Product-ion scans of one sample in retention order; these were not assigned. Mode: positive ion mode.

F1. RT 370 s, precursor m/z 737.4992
735.945/716
735.470/702
735.434/661
734.440/689
734.328/999
719.192/661
703.393/756
702.420/648
484.266/783
465.345/702
417.939/905
356.205/743
247.119/689
131.116/648

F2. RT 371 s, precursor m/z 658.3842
658.387/999
655.362/409
639.880/276
637.335/337
629.401/304
565.243/276
541.192/276
471.159/281
406.210/270
367.189/315
326.996/315
307.200/292
169.084/320
125.097/276

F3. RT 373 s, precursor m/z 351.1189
351.120/999
349.189/156
349.144/70
335.286/70
321.256/64
311.187/70
292.142/76
276.209/76
236.161/68
235.180/70
214.827/80
148.994/84
144.017/78
125.841/76

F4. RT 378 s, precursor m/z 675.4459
672.449/694
671.992/999
671.739/777
658.417/749
646.372/791
592.363/680
564.979/791
556.247/763
387.215/680
347.179/694
324.248/680
227.202/680
108.089/833
102.071/777

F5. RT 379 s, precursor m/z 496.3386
496.340/999
465.745/157
455.166/185
448.132/169
403.279/165
383.242/157
331.173/189
303.208/165
277.998/173
259.010/157
236.991/157
184.090/177
159.131/315
125.001/193

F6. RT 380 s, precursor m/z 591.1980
589.336/529
589.282/284
513.533/318
510.345/291
503.779/304
447.247/331
397.219/324
307.093/999
272.152/324
263.120/324
233.191/351
223.135/430
163.112/311
123.048/351

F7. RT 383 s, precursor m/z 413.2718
411.216/480
395.340/467
371.156/506
349.382/714
346.145/597
295.262/934
208.204/649
207.091/649
201.143/662
193.159/519
186.096/532
185.095/999
155.104/545
126.080/467

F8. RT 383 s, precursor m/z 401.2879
401.293/999
385.333/180
383.280/401
358.149/125
335.268/125
315.188/134
283.270/142
282.292/151
244.202/131
239.235/299
151.156/183
137.134/160
128.046/151
95.082/145

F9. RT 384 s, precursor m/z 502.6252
500.963/638
499.277/999
487.587/819
487.317/626
485.346/590
473.274/614
452.304/626
449.763/590
365.802/638
365.145/554
351.177/674
342.253/602
246.143/674
173.095/590

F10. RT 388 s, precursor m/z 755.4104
753.461/470
752.423/347
738.413/341
730.035/388
709.436/353
655.985/382
445.254/317
430.261/335
410.332/317
399.240/300
366.143/376
365.137/999
357.163/329
344.669/300

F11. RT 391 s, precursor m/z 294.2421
294.239/999
292.158/198
279.230/175
278.221/239
277.216/801
217.161/189
206.954/175
196.108/198
179.168/318
152.016/230
151.110/226
135.115/184
119.087/267
105.071/212

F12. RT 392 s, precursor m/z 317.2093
317.210/999
301.215/126
278.174/95
245.875/137
239.223/140
223.135/119
194.109/182
188.127/147
182.958/119
171.067/196
165.129/140
110.102/200
106.063/123
105.038/133

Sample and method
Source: Homo sapiens
Instrument: maXis
Clinical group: healthy
Material: skin swab
Extract: ethanol-water (1:1)
Method: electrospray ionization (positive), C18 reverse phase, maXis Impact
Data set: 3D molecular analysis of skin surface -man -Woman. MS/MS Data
